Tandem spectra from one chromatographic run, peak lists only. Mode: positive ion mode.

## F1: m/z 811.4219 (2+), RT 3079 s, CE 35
666.198[0.14]
679.854[0.20]
680.567[0.44]
722.726[0.14]
727.790[0.04]
736.719[1.00]
737.542[0.22]
788.232[0.15]
789.035[0.07]
793.283[0.07]
794.055[0.06]
801.849[0.04]
1065.464[0.06]
1066.527[0.05]
1164.557[0.11]
1165.515[0.15]
1166.570[0.05]
1222.582[0.07]

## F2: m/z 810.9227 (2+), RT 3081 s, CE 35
665.866[0.10]
666.610[0.07]
680.048[0.48]
680.922[0.05]
722.700[0.14]
727.782[0.04]
736.573[1.00]
737.469[0.08]
787.886[0.11]
788.633[0.11]
793.500[0.07]
801.628[0.04]
994.467[0.04]
1065.492[0.08]
1164.545[0.16]
1165.527[0.09]
1221.601[0.07]
1222.619[0.04]

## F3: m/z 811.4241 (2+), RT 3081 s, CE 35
666.197[0.14]
680.169[0.48]
681.017[0.15]
722.783[0.14]
736.713[1.00]
737.528[0.22]
788.259[0.19]
788.973[0.07]
793.310[0.05]
794.133[0.06]
801.764[0.04]
1065.485[0.06]
1066.514[0.06]
1164.571[0.12]
1165.591[0.14]
1166.613[0.04]
1221.518[0.06]
1222.585[0.06]

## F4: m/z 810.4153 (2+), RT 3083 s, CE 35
666.070[0.15]
680.055[0.51]
680.954[0.05]
722.386[0.08]
723.042[0.07]
728.090[0.04]
736.548[1.00]
737.449[0.06]
788.097[0.18]
793.622[0.09]
801.701[0.04]
994.438[0.04]
1065.465[0.08]
1066.549[0.04]
1164.508[0.17]
1165.564[0.09]
1221.568[0.08]
1222.621[0.04]

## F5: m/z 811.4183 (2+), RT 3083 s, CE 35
666.156[0.12]
666.946[0.04]
680.202[0.48]
680.987[0.10]
722.693[0.12]
727.850[0.05]
736.707[1.00]
737.529[0.19]
788.259[0.17]
789.007[0.04]
793.582[0.09]
801.735[0.05]
1065.518[0.07]
1066.578[0.05]
1164.541[0.15]
1165.540[0.13]
1221.573[0.05]
1222.572[0.05]

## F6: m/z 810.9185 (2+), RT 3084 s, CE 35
308.154[0.03]
666.104[0.14]
679.808[0.28]
680.470[0.25]
722.646[0.15]
727.708[0.04]
736.580[1.00]
737.473[0.09]
788.135[0.17]
793.247[0.07]
801.679[0.04]
994.396[0.04]
1065.452[0.08]
1066.475[0.03]
1164.503[0.16]
1165.587[0.10]
1221.569[0.07]
1222.551[0.04]

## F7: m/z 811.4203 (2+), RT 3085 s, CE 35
666.172[0.14]
680.144[0.51]
681.009[0.07]
722.690[0.13]
727.713[0.05]
736.653[1.00]
737.494[0.15]
788.132[0.20]
788.997[0.04]
793.232[0.06]
794.066[0.05]
802.056[0.05]
1065.503[0.07]
1066.510[0.04]
1164.535[0.15]
1165.559[0.11]
1221.585[0.06]
1222.592[0.05]

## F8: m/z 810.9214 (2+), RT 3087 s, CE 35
666.080[0.14]
679.830[0.29]
680.468[0.30]
722.649[0.15]
727.964[0.05]
736.596[1.00]
737.438[0.08]
787.894[0.10]
788.620[0.09]
793.161[0.08]
794.044[0.04]
994.461[0.04]
1065.493[0.08]
1066.505[0.04]
1164.522[0.17]
1165.562[0.10]
1221.512[0.07]
1222.581[0.04]

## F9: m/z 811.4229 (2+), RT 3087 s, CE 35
666.164[0.13]
679.853[0.24]
680.509[0.33]
722.695[0.14]
736.670[1.00]
737.513[0.19]
788.189[0.17]
789.049[0.04]
793.640[0.09]
801.750[0.05]
994.471[0.04]
1065.504[0.07]
1066.516[0.05]
1164.537[0.15]
1165.561[0.12]
1166.537[0.04]
1221.571[0.06]
1222.608[0.04]

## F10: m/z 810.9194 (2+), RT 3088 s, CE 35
665.843[0.09]
666.487[0.10]
679.820[0.44]
680.472[0.43]
722.600[0.21]
727.619[0.10]
736.385[1.00]
737.012[0.70]
788.127[0.26]
793.042[0.09]
793.809[0.08]
994.384[0.07]
995.496[0.06]
1065.490[0.12]
1164.536[0.29]
1165.551[0.15]
1221.634[0.14]
1222.538[0.07]

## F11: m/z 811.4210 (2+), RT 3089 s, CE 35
666.148[0.13]
680.167[0.48]
681.083[0.08]
722.751[0.13]
727.806[0.05]
736.667[1.00]
737.491[0.15]
788.169[0.19]
793.311[0.08]
794.128[0.05]
801.750[0.06]
1065.524[0.07]
1066.535[0.04]
1164.534[0.14]
1165.578[0.11]
1166.605[0.04]
1221.574[0.05]
1222.601[0.05]

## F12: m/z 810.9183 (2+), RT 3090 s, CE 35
666.116[0.14]
680.073[0.51]
680.996[0.05]
722.460[0.08]
723.069[0.06]
727.975[0.03]
736.577[1.00]
737.428[0.07]
787.879[0.10]
788.537[0.09]
793.216[0.06]
801.730[0.03]
994.468[0.04]
1065.492[0.07]
1066.532[0.04]
1164.495[0.16]
1165.554[0.08]
1221.555[0.07]

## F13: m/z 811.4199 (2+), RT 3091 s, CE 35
665.836[0.07]
666.525[0.11]
679.854[0.25]
680.543[0.37]
722.677[0.14]
736.681[1.00]
737.504[0.17]
788.168[0.17]
789.024[0.05]
793.676[0.09]
801.757[0.07]
1065.473[0.06]
1066.519[0.05]
1164.541[0.15]
1165.577[0.11]
1166.626[0.04]
1221.570[0.06]
1222.618[0.05]

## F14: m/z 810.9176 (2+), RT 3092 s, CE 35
665.785[0.08]
666.488[0.08]
679.836[0.31]
680.533[0.23]
722.733[0.15]
736.604[1.00]
737.517[0.08]
787.912[0.11]
788.520[0.08]
792.897[0.05]
793.659[0.06]
994.445[0.04]
1065.473[0.08]
1066.546[0.05]
1164.554[0.19]
1165.521[0.09]
1221.541[0.07]
1222.622[0.04]

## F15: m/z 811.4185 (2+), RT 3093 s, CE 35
666.132[0.14]
679.862[0.28]
680.492[0.34]
722.702[0.13]
727.799[0.05]
736.670[1.00]
737.511[0.17]
788.179[0.18]
789.026[0.04]
793.278[0.08]
794.187[0.04]
801.788[0.06]
994.436[0.05]
1065.481[0.07]
1164.511[0.16]
1165.571[0.12]
1221.562[0.06]
1222.622[0.06]

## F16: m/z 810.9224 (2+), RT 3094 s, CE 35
666.089[0.22]
679.872[0.54]
680.477[0.42]
722.391[0.14]
723.048[0.14]
727.730[0.10]
736.370[1.00]
737.019[0.82]
788.132[0.30]
793.640[0.11]
801.688[0.08]
994.470[0.06]
1065.528[0.10]
1066.471[0.07]
1164.549[0.29]
1165.568[0.16]
1221.586[0.12]
1222.569[0.07]

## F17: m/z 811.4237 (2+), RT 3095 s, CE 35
666.200[0.12]
679.870[0.19]
680.543[0.43]
722.744[0.15]
736.731[1.00]
737.529[0.20]
788.207[0.16]
789.071[0.05]
793.281[0.07]
794.087[0.07]
801.750[0.07]
1065.533[0.07]
1066.549[0.05]
1164.545[0.14]
1165.578[0.14]
1166.693[0.05]
1221.498[0.05]
1222.617[0.07]

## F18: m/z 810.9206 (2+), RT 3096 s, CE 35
665.842[0.14]
666.524[0.11]
680.066[0.85]
681.055[0.08]
722.630[0.24]
727.745[0.08]
736.389[1.00]
737.001[0.75]
787.894[0.18]
788.504[0.16]
792.973[0.09]
793.641[0.09]
801.609[0.07]
1065.465[0.13]
1164.566[0.30]
1165.541[0.13]
1221.569[0.11]
1222.567[0.07]

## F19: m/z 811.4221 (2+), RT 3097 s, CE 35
666.239[0.12]
680.247[0.52]
681.048[0.13]
722.912[0.16]
727.908[0.05]
736.747[1.00]
737.558[0.22]
788.280[0.14]
788.998[0.07]
793.289[0.06]
794.052[0.07]
802.054[0.08]
1065.513[0.06]
1066.507[0.07]
1164.519[0.12]
1165.571[0.19]
1221.567[0.04]
1222.604[0.07]

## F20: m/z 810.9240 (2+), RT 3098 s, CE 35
666.062[0.16]
680.043[0.52]
680.978[0.05]
722.671[0.15]
727.698[0.05]
736.578[1.00]
737.477[0.07]
787.875[0.10]
788.554[0.09]
792.828[0.04]
793.698[0.08]
994.396[0.04]
1065.484[0.08]
1066.539[0.03]
1164.542[0.17]
1165.533[0.08]
1221.563[0.08]
1222.568[0.05]

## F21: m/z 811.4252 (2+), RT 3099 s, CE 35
666.164[0.14]
667.020[0.05]
680.164[0.50]
681.006[0.15]
722.759[0.12]
736.734[1.00]
737.539[0.21]
788.300[0.18]
789.189[0.06]
793.293[0.08]
794.053[0.06]
801.828[0.06]
1065.516[0.06]
1066.502[0.06]
1164.524[0.13]
1165.577[0.16]
1166.567[0.05]
1222.613[0.07]

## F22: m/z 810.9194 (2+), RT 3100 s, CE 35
666.085[0.16]
679.852[0.34]
680.482[0.25]
722.628[0.15]
727.750[0.05]
736.593[1.00]
737.463[0.06]
787.924[0.12]
788.544[0.11]
792.880[0.03]
793.630[0.08]
994.469[0.04]
1065.449[0.09]
1066.526[0.04]
1164.561[0.19]
1165.592[0.09]
1221.568[0.08]
1222.586[0.05]

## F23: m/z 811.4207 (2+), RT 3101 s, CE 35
666.179[0.14]
667.001[0.04]
679.870[0.21]
680.519[0.34]
722.733[0.12]
727.759[0.04]
736.683[1.00]
737.500[0.18]
788.211[0.18]
789.013[0.05]
793.627[0.09]
801.777[0.06]
1065.469[0.06]
1066.490[0.04]
1164.483[0.13]
1165.543[0.12]
1221.597[0.06]
1222.648[0.05]

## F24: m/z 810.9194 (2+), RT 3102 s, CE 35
665.831[0.08]
666.469[0.08]
679.820[0.29]
680.470[0.26]
722.629[0.13]
727.830[0.04]
736.643[1.00]
788.129[0.18]
793.212[0.07]
794.013[0.03]
801.720[0.03]
994.425[0.04]
1065.462[0.08]
1066.513[0.04]
1164.506[0.18]
1165.545[0.08]
1221.571[0.07]
1222.584[0.04]

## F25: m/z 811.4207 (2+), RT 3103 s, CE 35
665.834[0.06]
666.548[0.10]
680.177[0.51]
681.050[0.09]
722.715[0.14]
736.682[1.00]
737.511[0.16]
788.229[0.18]
789.041[0.04]
793.300[0.06]
794.056[0.04]
801.743[0.05]
1065.469[0.07]
1066.521[0.05]
1164.519[0.14]
1165.562[0.11]
1221.568[0.06]
1222.576[0.05]

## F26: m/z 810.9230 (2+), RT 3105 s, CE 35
665.885[0.08]
666.502[0.05]
679.885[0.33]
680.502[0.21]
722.631[0.13]
727.693[0.05]
736.649[1.00]
788.099[0.17]
792.850[0.02]
793.742[0.07]
801.622[0.04]
994.501[0.04]
1065.480[0.06]
1066.503[0.04]
1164.527[0.16]
1165.577[0.09]
1221.569[0.07]
1222.585[0.04]

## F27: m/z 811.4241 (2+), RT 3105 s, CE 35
665.885[0.07]
666.597[0.10]
679.833[0.24]
680.531[0.37]
722.416[0.05]
723.052[0.11]
736.665[1.00]
737.464[0.22]
788.207[0.18]
789.039[0.05]
793.620[0.09]
801.797[0.05]
1065.457[0.07]
1066.540[0.05]
1164.560[0.15]
1165.588[0.14]
1221.573[0.07]
1222.592[0.06]

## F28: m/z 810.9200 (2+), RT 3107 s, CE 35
308.180[0.05]
666.090[0.22]
680.090[0.89]
681.015[0.06]
722.620[0.22]
727.774[0.09]
736.373[1.00]
737.007[0.73]
788.123[0.30]
793.195[0.15]
801.743[0.07]
994.489[0.07]
1065.491[0.12]
1066.535[0.07]
1164.531[0.30]
1165.559[0.15]
1221.557[0.13]
1222.588[0.07]

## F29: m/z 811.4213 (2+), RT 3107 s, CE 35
666.171[0.14]
680.109[0.49]
681.007[0.10]
722.702[0.13]
727.800[0.05]
736.665[1.00]
737.509[0.16]
788.176[0.18]
789.031[0.04]
793.215[0.07]
794.100[0.06]
802.107[0.06]
1065.498[0.07]
1066.514[0.05]
1164.560[0.15]
1165.578[0.11]
1221.543[0.06]
1222.594[0.05]

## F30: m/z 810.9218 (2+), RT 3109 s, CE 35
665.879[0.09]
666.482[0.05]
679.888[0.32]
680.500[0.22]
722.709[0.16]
727.729[0.04]
736.637[1.00]
788.123[0.19]
793.176[0.07]
794.052[0.02]
801.705[0.04]
994.463[0.04]
1065.528[0.07]
1066.515[0.04]
1164.521[0.17]
1165.574[0.09]
1221.578[0.07]
1222.593[0.04]

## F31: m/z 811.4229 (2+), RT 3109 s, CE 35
666.183[0.18]
667.042[0.05]
680.234[0.57]
681.001[0.17]
723.026[0.17]
728.173[0.09]
736.764[1.00]
737.487[0.34]
788.333[0.19]
789.083[0.07]
794.079[0.09]
995.454[0.05]
1065.511[0.06]
1066.505[0.09]
1164.605[0.13]
1165.608[0.22]
1166.584[0.06]
1222.610[0.08]

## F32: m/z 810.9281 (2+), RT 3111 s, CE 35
308.187[0.03]
666.063[0.15]
679.879[0.32]
680.496[0.24]
722.647[0.14]
727.704[0.05]
736.590[1.00]
737.447[0.11]
788.107[0.20]
793.502[0.09]
801.619[0.03]
994.469[0.04]
1065.428[0.07]
1066.437[0.03]
1164.559[0.18]
1165.560[0.09]
1221.583[0.07]
1222.616[0.04]

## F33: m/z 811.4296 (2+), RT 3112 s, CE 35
666.215[0.14]
680.175[0.53]
680.998[0.16]
722.795[0.13]
727.788[0.05]
736.712[1.00]
737.524[0.20]
788.263[0.19]
789.048[0.06]
793.325[0.08]
794.142[0.05]
801.780[0.05]
1065.485[0.05]
1066.503[0.07]
1164.519[0.12]
1165.559[0.15]
1221.584[0.05]
1222.595[0.07]

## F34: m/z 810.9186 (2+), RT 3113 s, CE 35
666.116[0.24]
680.044[0.83]
680.964[0.08]
722.426[0.11]
723.066[0.09]
728.124[0.11]
736.379[1.00]
737.018[0.77]
787.948[0.18]
788.578[0.14]
793.223[0.15]
801.594[0.06]
1065.519[0.13]
1066.581[0.06]
1164.478[0.28]
1165.544[0.17]
1221.604[0.12]
1222.626[0.07]

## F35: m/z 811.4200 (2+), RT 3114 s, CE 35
666.184[0.15]
679.840[0.24]
680.513[0.35]
722.700[0.13]
727.784[0.05]
736.088[0.05]
736.693[1.00]
737.474[0.23]
788.199[0.17]
793.408[0.05]
794.041[0.05]
801.781[0.06]
1065.489[0.06]
1066.507[0.05]
1164.548[0.14]
1165.568[0.12]
1221.555[0.05]
1222.598[0.05]

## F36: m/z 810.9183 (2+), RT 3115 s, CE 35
308.261[0.03]
666.049[0.13]
680.048[0.47]
680.903[0.05]
722.667[0.18]
727.721[0.05]
736.600[1.00]
737.570[0.10]
788.134[0.20]
793.240[0.08]
801.689[0.04]
994.569[0.04]
1065.506[0.08]
1066.519[0.04]
1164.541[0.18]
1165.623[0.10]
1221.520[0.06]
1222.575[0.05]

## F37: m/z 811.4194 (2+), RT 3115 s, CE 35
665.870[0.06]
666.618[0.08]
680.143[0.47]
680.994[0.11]
722.729[0.12]
727.738[0.05]
736.687[1.00]
737.529[0.19]
788.228[0.17]
789.075[0.04]
793.223[0.07]
794.071[0.05]
1065.511[0.06]
1066.519[0.04]
1164.522[0.14]
1165.549[0.14]
1221.557[0.05]
1222.590[0.05]

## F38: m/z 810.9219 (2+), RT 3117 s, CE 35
666.089[0.24]
680.037[0.93]
680.957[0.10]
722.689[0.30]
727.595[0.09]
736.331[1.00]
736.979[0.92]
787.835[0.17]
788.498[0.20]
793.211[0.11]
794.074[0.06]
994.474[0.09]
1065.534[0.14]
1066.519[0.07]
1164.530[0.29]
1165.589[0.15]
1221.553[0.11]
1222.563[0.08]

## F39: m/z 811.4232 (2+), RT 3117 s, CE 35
665.852[0.05]
666.630[0.11]
680.211[0.47]
681.050[0.10]
723.064[0.12]
727.797[0.05]
736.724[1.00]
737.527[0.19]
788.223[0.16]
788.987[0.05]
793.862[0.06]
801.773[0.05]
1065.489[0.05]
1066.499[0.05]
1164.508[0.11]
1165.559[0.13]
1221.581[0.05]
1222.598[0.06]

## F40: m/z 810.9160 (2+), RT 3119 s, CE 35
666.076[0.13]
679.813[0.29]
680.497[0.27]
722.451[0.10]
723.161[0.07]
727.712[0.05]
736.600[1.00]
737.471[0.07]
788.099[0.19]
793.240[0.08]
793.967[0.03]
994.510[0.04]
1065.483[0.08]
1066.465[0.04]
1164.547[0.18]
1165.527[0.09]
1221.554[0.08]
1222.569[0.05]

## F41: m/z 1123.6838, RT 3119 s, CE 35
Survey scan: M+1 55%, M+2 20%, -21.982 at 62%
863.500[0.02]
898.598[0.02]
948.604[0.01]
994.587[0.07]
1037.619[0.04]
1061.701[0.01]
1065.636[1.00]
1066.655[0.03]
1095.626[0.03]
1105.665[0.25]

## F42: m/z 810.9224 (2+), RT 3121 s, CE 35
666.055[0.13]
680.056[0.53]
681.025[0.04]
722.427[0.08]
723.036[0.07]
727.726[0.04]
736.579[1.00]
737.403[0.11]
788.125[0.18]
793.326[0.09]
801.700[0.04]
994.432[0.05]
1065.483[0.08]
1066.467[0.04]
1164.559[0.15]
1165.562[0.09]
1221.536[0.07]
1222.613[0.05]

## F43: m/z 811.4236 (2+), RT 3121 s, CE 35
666.187[0.12]
679.896[0.27]
680.544[0.31]
722.736[0.14]
727.762[0.05]
736.644[1.00]
737.511[0.15]
787.894[0.08]
788.615[0.12]
793.247[0.08]
794.087[0.04]
994.481[0.04]
1065.521[0.07]
1066.551[0.05]
1164.557[0.17]
1165.572[0.12]
1221.582[0.06]
1222.584[0.05]

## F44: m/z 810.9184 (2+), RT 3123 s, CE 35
666.124[0.15]
680.063[0.53]
680.971[0.03]
722.401[0.07]
723.047[0.06]
727.713[0.04]
736.607[1.00]
737.553[0.06]
788.160[0.18]
793.346[0.07]
794.140[0.03]
994.520[0.04]
1065.477[0.07]
1066.552[0.04]
1164.540[0.17]
1165.554[0.08]
1221.548[0.08]
1222.596[0.04]

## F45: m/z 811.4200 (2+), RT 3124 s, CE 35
666.176[0.12]
679.868[0.24]
680.532[0.37]
722.762[0.13]
727.943[0.07]
736.675[1.00]
737.474[0.21]
788.180[0.17]
789.010[0.05]
793.176[0.06]
794.048[0.06]
802.058[0.05]
1065.493[0.07]
1066.512[0.05]
1164.507[0.14]
1165.542[0.13]
1221.556[0.06]
1222.615[0.06]

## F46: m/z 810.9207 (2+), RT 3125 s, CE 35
665.857[0.14]
666.534[0.11]
679.856[0.51]
680.516[0.38]
722.614[0.20]
727.772[0.09]
736.357[1.00]
737.016[0.66]
787.894[0.17]
788.525[0.15]
793.180[0.11]
793.996[0.06]
994.473[0.06]
1065.495[0.12]
1164.599[0.26]
1165.574[0.16]
1221.565[0.12]
1222.599[0.08]

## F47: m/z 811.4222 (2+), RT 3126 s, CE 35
666.218[0.13]
680.153[0.52]
680.934[0.12]
722.381[0.04]
723.060[0.12]
736.713[1.00]
737.524[0.20]
788.264[0.18]
789.066[0.05]
793.331[0.07]
802.095[0.04]
1065.474[0.06]
1066.477[0.06]
1164.507[0.13]
1165.540[0.15]
1166.527[0.05]
1221.567[0.05]
1222.676[0.07]

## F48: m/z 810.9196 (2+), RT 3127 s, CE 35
665.958[0.10]
666.580[0.07]
679.903[0.33]
680.510[0.24]
722.716[0.15]
728.122[0.04]
736.610[1.00]
737.549[0.05]
787.900[0.11]
788.526[0.09]
793.321[0.08]
994.467[0.04]
1065.517[0.07]
1066.547[0.04]
1164.533[0.19]
1165.581[0.10]
1221.582[0.08]
1222.540[0.05]

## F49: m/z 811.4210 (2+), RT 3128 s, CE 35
666.157[0.14]
679.909[0.30]
680.581[0.30]
722.715[0.13]
727.752[0.04]
736.641[1.00]
737.523[0.14]
788.115[0.18]
788.998[0.05]
793.465[0.05]
801.803[0.08]
994.482[0.04]
1065.497[0.06]
1066.490[0.05]
1164.542[0.17]
1165.580[0.10]
1221.551[0.06]
1222.595[0.05]

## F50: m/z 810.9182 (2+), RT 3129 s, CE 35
665.851[0.13]
666.480[0.11]
680.080[0.91]
681.024[0.07]
722.433[0.15]
723.080[0.09]
727.763[0.07]
736.366[1.00]
737.006[0.75]
787.914[0.19]
788.531[0.19]
793.154[0.14]
994.470[0.06]
1065.499[0.13]
1164.542[0.27]
1165.545[0.15]
1221.600[0.13]
1222.657[0.07]

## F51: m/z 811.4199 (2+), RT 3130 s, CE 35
665.903[0.08]
666.614[0.12]
680.183[0.69]
681.088[0.13]
722.720[0.20]
727.810[0.06]
736.353[0.57]
737.033[1.00]
788.250[0.23]
793.272[0.08]
794.064[0.07]
801.781[0.07]
1065.467[0.08]
1066.528[0.09]
1164.520[0.18]
1165.610[0.18]
1221.551[0.08]
1222.559[0.09]

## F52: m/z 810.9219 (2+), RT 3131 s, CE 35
665.878[0.13]
666.510[0.13]
679.884[0.58]
680.513[0.41]
722.627[0.19]
727.631[0.06]
736.386[1.00]
737.012[0.88]
787.909[0.18]
788.628[0.12]
793.192[0.12]
994.391[0.08]
1065.482[0.13]
1066.514[0.07]
1164.544[0.29]
1165.548[0.15]
1221.551[0.13]
1222.611[0.07]

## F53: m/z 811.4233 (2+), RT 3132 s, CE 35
666.246[0.14]
680.186[0.43]
681.030[0.12]
722.476[0.04]
723.082[0.10]
736.253[0.08]
736.964[1.00]
787.877[0.04]
788.575[0.17]
793.286[0.05]
794.048[0.06]
1065.448[0.05]
1066.486[0.05]
1164.538[0.09]
1165.546[0.13]
1166.557[0.05]
1221.606[0.05]
1222.583[0.05]

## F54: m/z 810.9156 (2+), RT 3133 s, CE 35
666.057[0.23]
680.049[0.85]
681.005[0.07]
722.469[0.13]
723.159[0.07]
727.796[0.09]
736.379[1.00]
737.110[0.74]
787.884[0.20]
788.549[0.14]
793.229[0.15]
994.533[0.07]
1065.540[0.12]
1066.604[0.07]
1164.537[0.26]
1165.562[0.14]
1221.572[0.11]
1222.574[0.07]

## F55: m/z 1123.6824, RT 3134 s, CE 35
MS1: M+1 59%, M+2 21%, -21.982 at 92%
863.426[0.03]
898.626[0.02]
948.636[0.01]
994.632[0.07]
1037.649[0.04]
1061.758[0.02]
1065.622[1.00]
1066.637[0.04]
1095.667[0.03]
1105.678[0.24]
1106.601[0.01]

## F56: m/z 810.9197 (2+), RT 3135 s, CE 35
308.242[0.03]
666.123[0.14]
680.074[0.52]
680.995[0.03]
722.644[0.13]
728.198[0.04]
736.591[1.00]
737.441[0.04]
788.146[0.19]
792.812[0.03]
793.584[0.07]
994.466[0.04]
1065.488[0.07]
1066.530[0.03]
1164.517[0.18]
1165.566[0.09]
1221.567[0.07]
1222.529[0.05]

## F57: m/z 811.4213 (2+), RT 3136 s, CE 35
666.180[0.13]
667.020[0.05]
680.220[0.54]
680.998[0.20]
722.788[0.19]
728.438[0.06]
736.780[1.00]
737.495[0.38]
788.553[0.21]
794.001[0.10]
802.244[0.05]
1065.453[0.06]
1066.491[0.07]
1164.570[0.09]
1165.530[0.16]
1166.592[0.07]
1221.501[0.05]
1222.593[0.08]

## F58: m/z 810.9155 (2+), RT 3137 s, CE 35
308.290[0.03]
666.127[0.13]
679.895[0.31]
680.528[0.22]
722.655[0.14]
727.675[0.05]
736.639[1.00]
788.126[0.17]
792.830[0.03]
793.440[0.05]
794.060[0.02]
994.455[0.04]
1065.514[0.07]
1066.496[0.03]
1164.527[0.16]
1165.574[0.09]
1221.555[0.07]
1222.599[0.04]

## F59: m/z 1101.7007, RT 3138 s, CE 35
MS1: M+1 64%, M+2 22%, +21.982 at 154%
339.253[0.06]
391.219[0.03]
485.295[0.18]
486.272[0.08]
504.307[0.04]
514.231[0.03]
598.227[0.03]
607.245[0.10]
632.268[0.04]
647.340[0.26]
665.256[1.00]
745.246[0.03]
891.392[0.06]
892.387[0.05]
970.520[0.04]
988.561[0.04]
1043.450[0.17]
1083.577[0.28]

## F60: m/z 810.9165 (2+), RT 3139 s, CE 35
666.080[0.13]
679.869[0.33]
680.502[0.23]
722.489[0.12]
723.228[0.05]
727.693[0.04]
736.563[1.00]
737.423[0.11]
788.155[0.19]
793.216[0.08]
793.981[0.04]
801.727[0.03]
1065.486[0.07]
1066.480[0.03]
1164.542[0.17]
1165.551[0.08]
1221.536[0.07]
1222.585[0.05]

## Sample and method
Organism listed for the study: Eucalyptus camaldulensis
Mass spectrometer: LTQ-FT (Thermo Fisher Scientific)
Sample: tissue: leaf; isolate: KDRI2022_SE32_EC0001; organism: Eucalyptus camaldulensis
Data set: Eucalyptus camaldulensis leaf metabolite analysis
Accession: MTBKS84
